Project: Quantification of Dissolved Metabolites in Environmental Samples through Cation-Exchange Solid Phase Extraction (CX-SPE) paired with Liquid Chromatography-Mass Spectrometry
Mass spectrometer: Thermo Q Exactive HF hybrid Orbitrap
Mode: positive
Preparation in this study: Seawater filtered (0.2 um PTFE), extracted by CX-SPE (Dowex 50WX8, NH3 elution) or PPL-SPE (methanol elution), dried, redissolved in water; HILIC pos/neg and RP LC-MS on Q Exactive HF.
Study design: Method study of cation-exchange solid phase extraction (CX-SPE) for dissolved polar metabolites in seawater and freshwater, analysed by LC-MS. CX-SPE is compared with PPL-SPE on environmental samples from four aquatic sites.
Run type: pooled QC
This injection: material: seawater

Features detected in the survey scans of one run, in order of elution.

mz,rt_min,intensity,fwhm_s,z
186.222,3.13,4.5e4,87,-
371.229,3.13,2.7e4,42,-
410.184,3.13,2.6e4,26,-
237.123,3.13,2.0e4,8,-
141.114,3.13,2.0e4,13,-
175.040,3.15,9.4e4,12,-
131.076,3.15,6.3e4,12,-
358.163,3.15,3.7e4,126,-
252.049,3.15,3.5e4,99,-
148.097,3.15,3.5e4,27,-
493.328,3.15,2.3e4,6,-
245.114,3.15,2.2e4,9,-
217.108,3.15,2.1e4,7,-
439.211,3.15,2.0e4,14,-
86.097,3.16,2.9e4,7,-
366.211,3.16,2.3e4,10,-
370.187,3.16,2.1e4,15,-
80.949,3.18,4.5e4,123,-
114.067,3.18,1.6e4,8,-
126.078,3.19,3.3e4,24,-
216.066,3.19,3.0e4,15,-
280.170,3.19,2.7e4,35,-
84.045,3.19,2.3e4,18,-
227.589,3.19,2.2e4,24,-
252.123,3.19,2.1e4,13,-
167.045,3.19,2.1e4,10,-
180.113,3.19,2.0e4,8,-
391.190,3.21,2.1e4,15,-
153.077,3.21,2.0e4,12,-
506.206,3.22,2.9e4,53,-
238.097,3.22,2.6e4,5,-
229.199,3.22,2.2e4,39,-
96.058,3.22,2.2e4,36,-
184.181,3.22,1.8e4,12,-
191.129,3.22,1.7e4,8,-
275.278,3.24,4.3e4,247,-
156.066,3.24,2.6e4,16,-
152.107,3.24,1.7e4,13,-
383.134,3.26,2.6e4,6,-
680.481,3.26,2.3e4,22,-
457.029,3.26,2.3e4,6,-
209.013,3.27,2.4e4,72,-
289.249,3.27,2.2e4,30,-
277.155,3.27,2.0e4,11,-
141.102,3.27,1.9e4,14,-
244.154,3.27,1.6e4,8,-
141.066,3.29,2.8e4,126,-
73.066,3.29,1.9e4,13,-
484.058,3.29,1.9e4,6,-
329.171,3.32,2.0e4,15,-
158.097,3.32,2.0e4,5,-
680.996,3.32,1.7e4,8,-
524.216,3.32,1.6e4,6,-
78.956,3.33,2.4e4,38,-
189.066,3.33,2.0e4,8,-
168.102,3.33,2.0e4,11,-
100.087,3.33,2.0e4,7,-
132.056,3.33,1.9e4,7,-
144.928,3.35,2.9e4,122,-
143.118,3.35,2.8e4,115,-
198.186,3.35,2.8e4,80,-
243.135,3.35,2.5e4,8,-
294.134,3.35,2.3e4,9,-
237.124,3.35,2.0e4,14,-
75.094,3.35,1.8e4,18,-
261.160,3.35,1.8e4,5,-
117.066,3.35,1.8e4,7,-
432.388,3.35,1.6e4,7,-
141.085,3.37,2.5e4,16,-
95.050,3.37,1.7e4,8,-
210.185,3.37,1.7e4,10,-
314.180,3.38,2.2e4,8,-
109.102,3.38,2.1e4,10,-
61.062,3.40,2.3e4,11,-
163.012,3.40,2.1e4,8,-
151.033,3.40,2.1e4,8,-
125.091,3.41,6.0e4,335,-
157.134,3.41,3.1e4,146,-
225.123,3.41,2.1e4,17,-
115.095,3.41,2.1e4,15,-
227.584,3.41,1.9e4,16,-
550.710,3.43,2.0e4,7,-
439.211,3.43,1.9e4,24,-
358.234,3.44,2.4e4,20,-
158.081,3.44,2.4e4,12,-
197.129,3.44,2.1e4,8,-
86.097,3.44,2.0e4,12,-
111.081,3.44,2.0e4,8,-
211.108,3.44,1.9e4,9,-
297.192,3.44,1.9e4,6,-
151.075,3.46,8.7e4,14,-
153.102,3.46,2.7e4,171,-
253.129,3.46,2.6e4,17,-
200.128,3.46,2.1e4,11,-
220.134,3.48,3.3e4,151,-
281.150,3.48,2.4e4,35,-
184.181,3.48,2.0e4,8,-
122.024,3.49,2.8e4,14,-
109.102,3.49,2.1e4,14,-
124.112,3.49,2.0e4,13,-
244.118,3.49,2.0e4,19,-
382.201,3.49,1.9e4,8,-
286.202,3.49,1.7e4,6,-
458.112,3.51,1.1e5,17,-
171.056,3.51,3.0e4,19,-
361.165,3.51,2.6e4,14,-
370.187,3.51,2.0e4,11,-
224.092,3.51,1.9e4,6,-
210.059,3.51,1.7e4,5,-
432.281,3.51,1.7e4,7,-
198.149,3.52,2.2e4,8,-
355.103,3.52,2.1e4,15,-
212.901,3.55,3.5e4,94,-
340.123,3.55,2.3e4,37,-
122.043,3.55,2.1e4,25,-
167.118,3.55,2.0e4,15,-
366.250,3.55,1.7e4,7,-
144.139,3.57,4.0e4,161,-
155.082,3.57,2.9e4,85,-
421.234,3.57,2.8e4,28,-
136.971,3.57,1.6e4,6,-
405.054,3.59,1.1e5,27,-
122.072,3.59,1.0e5,32,-
103.087,3.59,9.7e4,4,-
336.326,3.59,9.5e4,4,-
129.103,3.59,9.0e4,4,-
492.325,3.59,7.8e4,123,-
255.220,3.59,7.7e4,5,-
151.098,3.59,7.4e4,5,-
288.290,3.59,6.1e4,88,-
302.306,3.59,5.5e4,12,-
101.108,3.59,5.4e4,6,-
100.088,3.59,5.2e4,8,-
139.098,3.59,5.2e4,5,-
131.082,3.59,4.9e4,17,-
102.067,3.59,4.5e4,14,-
407.051,3.59,4.3e4,121,-
371.093,3.59,4.3e4,75,-
168.113,3.59,4.1e4,34,-
175.098,3.59,3.9e4,16,-
137.108,3.59,3.9e4,225,-
177.114,3.59,3.6e4,15,-
209.154,3.59,3.5e4,270,-
680.481,3.59,3.0e4,18,-
114.067,3.59,2.8e4,8,-
246.134,3.59,2.5e4,43,-
316.322,3.59,2.5e4,7,-
198.113,3.59,2.4e4,81,-
141.114,3.59,2.4e4,23,-
119.086,3.59,2.0e4,8,-
108.056,3.59,2.0e4,33,-
96.056,3.60,7.2e4,21,-
84.056,3.60,6.4e4,30,-
246.243,3.60,4.6e4,221,-
121.059,3.60,2.8e4,15,-
106.053,3.62,9.5e4,524,-
346.010,3.62,3.1e4,79,-
130.006,3.62,2.8e4,13,-
318.123,3.62,2.3e4,8,-
207.124,3.62,2.2e4,34,-
255.112,3.63,7.7e4,12,-
217.107,3.63,2.2e4,12,-
86.097,3.65,3.0e4,34,-
82.066,3.65,2.1e4,12,-
61.068,3.65,1.9e4,8,-
344.229,3.65,1.7e4,6,-
168.066,3.66,4.9e4,16,-
193.002,3.66,4.5e4,328,-
411.261,3.66,2.5e4,33,-
147.055,3.68,7.4e4,23,-
150.055,3.68,3.7e4,17,-
131.118,3.68,2.9e4,44,-
245.113,3.68,2.2e4,8,-
385.197,3.68,2.1e4,10,-
115.095,3.68,1.9e4,13,-
191.018,3.68,1.8e4,6,-
479.119,3.70,8.1e4,10,-
463.197,3.70,3.8e4,29,-
461.139,3.70,3.3e4,38,-
232.119,3.70,3.3e4,110,-
251.055,3.70,3.1e4,48,-
170.078,3.70,2.3e4,11,-
97.085,3.71,4.5e4,15,-
200.071,3.71,2.4e4,21,-
168.102,3.71,1.8e4,8,-
158.081,3.73,2.1e4,12,-
94.041,3.73,2.0e4,11,-
430.020,3.73,2.0e4,4,-
308.197,3.73,1.9e4,13,-
461.274,3.74,2.8e4,13,-
225.123,3.74,2.7e4,8,-
391.190,3.74,2.6e4,8,-
173.100,3.76,5.2e4,9,-
174.107,3.76,2.0e4,5,-
180.113,3.76,2.0e4,8,-
126.055,3.77,4.4e4,13,-
297.050,3.77,3.8e4,146,-
255.207,3.77,1.8e4,11,-
310.046,3.79,9.1e4,211,-
143.155,3.79,2.6e4,110,-
118.069,3.79,2.0e4,14,-
114.067,3.79,1.8e4,8,-
218.211,3.79,1.8e4,12,-
128.071,3.80,5.2e4,20,-
485.064,3.80,4.6e4,5,-
346.118,3.80,4.5e4,5,-
370.187,3.80,2.2e4,13,-
227.582,3.80,2.2e4,23,-
288.145,3.80,2.0e4,7,-
240.124,3.80,2.0e4,8,-
165.066,3.80,1.9e4,5,-
273.976,3.82,4.8e4,5,-
208.170,3.82,3.3e4,28,-
145.097,3.84,5.3e4,22,-
126.077,3.84,2.9e4,22,-
207.124,3.84,2.4e4,8,-
108.045,3.84,2.1e4,8,-
150.128,3.84,2.0e4,7,-
189.066,3.85,2.3e4,9,-
244.118,3.85,2.2e4,29,-
358.234,3.85,2.1e4,20,-
663.454,3.85,1.8e4,9,-
224.100,3.85,1.8e4,6,-
84.045,3.87,3.2e4,36,-
198.149,3.87,2.7e4,21,-
105.034,3.87,2.0e4,6,-
151.033,3.87,1.9e4,7,-
156.102,3.88,3.4e4,105,-
120.081,3.88,3.3e4,57,-
102.056,3.88,3.3e4,23,-
162.103,3.88,3.2e4,177,-
398.265,3.88,3.1e4,59,-
279.160,3.88,2.3e4,37,-
366.052,3.88,2.0e4,15,-
224.092,3.88,2.0e4,16,-
292.036,3.90,8.9e4,122,-
424.105,3.90,3.1e4,17,-
93.070,3.91,5.4e4,6,-
144.081,3.91,4.5e4,7,-
112.095,3.91,3.4e4,10,-
84.081,3.91,3.2e4,138,-
78.956,3.91,2.3e4,6,-
180.109,3.91,1.7e4,8,-
399.347,3.93,2.0e4,23,-
165.139,3.93,1.9e4,9,-
230.248,3.95,8.3e4,22,-
153.066,3.95,3.5e4,39,-
244.264,3.95,3.4e4,37,-
111.045,3.95,3.1e4,14,-
445.667,3.95,2.8e4,16,-
680.481,3.95,2.6e4,8,-
412.993,3.95,2.3e4,45,-
247.166,3.95,2.2e4,39,-
126.078,3.95,2.2e4,12,-
152.107,3.95,2.1e4,15,-
152.071,3.95,1.9e4,7,-
99.068,3.96,3.6e4,17,-
183.113,3.96,2.3e4,7,-
337.185,3.96,2.3e4,28,-
131.118,3.96,2.3e4,41,-
102.067,3.96,2.2e4,10,-
286.202,3.96,2.0e4,8,-
127.051,3.96,1.9e4,12,-
207.124,3.96,1.8e4,8,-
222.113,3.98,2.4e4,7,-
149.060,3.98,1.6e4,9,-
315.301,3.99,3.6e4,17,-
82.066,3.99,2.4e4,19,-
167.045,3.99,1.8e4,9,-
329.171,4.01,2.1e4,8,-
202.108,4.01,1.9e4,7,-
136.971,4.01,1.6e4,6,-
416.215,4.04,2.1e4,7,-
540.535,4.04,2.1e4,13,-
161.096,4.04,2.1e4,21,-
224.100,4.04,2.1e4,15,-
113.060,4.04,2.0e4,13,-
196.097,4.04,1.9e4,18,-
136.040,4.04,1.9e4,8,-
82.053,4.04,1.9e4,6,-
227.184,4.04,1.9e4,10,-
108.056,4.04,1.9e4,7,-
505.121,4.05,3.0e4,72,-
172.097,4.05,2.9e4,46,-
103.956,4.05,2.4e4,38,-
132.056,4.05,2.3e4,8,-
371.327,4.05,2.1e4,6,-
114.055,4.05,2.0e4,8,-
121.076,4.05,1.9e4,13,-
105.034,4.05,1.8e4,4,-
318.301,4.07,2.3e4,17,-
96.058,4.07,2.3e4,10,-
185.129,4.07,2.0e4,9,-
227.579,4.07,1.7e4,9,-
382.201,4.09,2.4e4,12,-
102.067,4.10,2.2e4,4,-
164.107,4.10,2.2e4,14,-
161.005,4.12,2.9e4,12,-
474.144,4.12,2.3e4,13,-
94.053,4.12,2.1e4,14,-
109.102,4.12,2.0e4,16,-
179.064,4.12,1.7e4,7,-
209.013,4.13,2.5e4,68,-
212.165,4.13,2.0e4,8,-
107.050,4.15,3.4e4,93,-
443.032,4.15,2.0e4,13,-
252.123,4.15,2.0e4,19,-
73.066,4.15,1.9e4,14,-
113.084,4.15,1.7e4,8,-
258.170,4.16,4.5e4,21,-
251.055,4.16,3.1e4,68,-
139.098,4.16,2.8e4,45,-
225.123,4.16,2.3e4,5,-
216.124,4.16,2.1e4,8,-
466.991,4.16,2.0e4,8,-
258.243,4.16,1.7e4,13,-
183.113,4.18,2.2e4,17,-
536.165,4.18,2.1e4,13,-
209.129,4.18,2.0e4,10,-
118.069,4.18,2.0e4,8,-
148.112,4.18,1.8e4,17,-
288.145,4.21,2.6e4,41,-
708.512,4.21,2.5e4,40,-
82.066,4.21,2.2e4,13,-
184.181,4.21,1.8e4,11,-
439.211,4.21,1.8e4,10,-
226.122,4.23,3.6e4,179,-
189.020,4.23,3.0e4,50,-
680.481,4.23,2.3e4,15,-
61.062,4.23,2.1e4,19,-
370.187,4.23,2.0e4,8,-
270.316,4.23,1.6e4,8,-
209.103,4.24,3.6e4,24,-
299.161,4.24,2.7e4,84,-
234.186,4.24,2.6e4,23,-
294.134,4.24,2.2e4,60,-
146.081,4.26,3.8e4,28,-
208.170,4.26,3.0e4,118,-
254.160,4.26,2.5e4,24,-
461.274,4.26,2.5e4,33,-
550.710,4.26,2.3e4,8,-
127.050,4.26,1.6e4,6,-
162.055,4.27,2.9e4,17,-
120.066,4.27,2.1e4,13,-
182.118,4.29,3.2e4,87,-
126.055,4.29,2.0e4,26,-
153.077,4.29,1.8e4,10,-
461.139,4.31,3.4e4,75,-
371.229,4.31,3.1e4,57,-
164.038,4.31,2.7e4,27,-
358.234,4.31,2.2e4,18,-
399.347,4.31,2.1e4,29,-
255.220,4.31,2.1e4,6,-
196.097,4.31,1.9e4,13,-
392.192,4.31,1.7e4,13,-
170.118,4.32,2.7e4,22,-
158.097,4.32,2.7e4,93,-
297.160,4.32,2.6e4,36,-
131.082,4.32,2.4e4,27,-
225.123,4.32,2.3e4,9,-
329.171,4.32,2.0e4,25,-
212.165,4.32,1.9e4,11,-
168.102,4.32,1.8e4,8,-
432.281,4.32,1.7e4,8,-
163.098,4.34,7.2e4,8,-
149.082,4.34,6.5e4,75,-
175.098,4.34,3.3e4,33,-
202.108,4.34,3.0e4,7,-
108.056,4.34,2.7e4,5,-
181.109,4.34,2.6e4,9,-
207.124,4.34,2.5e4,41,-
120.056,4.34,2.4e4,8,-
164.082,4.34,2.2e4,11,-
180.113,4.34,2.1e4,11,-
218.212,4.34,1.9e4,11,-
164.118,4.34,1.7e4,28,-
113.060,4.35,2.2e4,10,-
115.095,4.35,1.8e4,15,-
319.055,4.35,1.8e4,14,-
406.057,4.35,1.7e4,8,-
421.234,4.37,3.0e4,171,-
443.032,4.37,2.8e4,27,-
150.092,4.37,2.5e4,57,-
244.264,4.37,2.2e4,13,-
161.096,4.37,2.1e4,18,-
156.139,4.38,3.0e4,34,-
164.107,4.40,1.9e4,10,-
224.092,4.40,1.7e4,19,-
398.126,4.42,2.5e4,42,-
281.150,4.42,2.4e4,44,-
167.082,4.42,2.4e4,17,-
244.154,4.42,2.2e4,25,-
227.584,4.42,2.1e4,29,-
141.984,4.42,1.8e4,18,-
216.096,4.43,2.0e4,11,-
94.053,4.43,2.0e4,19,-
383.134,4.45,2.2e4,51,-
314.180,4.45,2.0e4,26,-
240.233,4.45,2.0e4,13,-
145.097,4.45,1.9e4,15,-
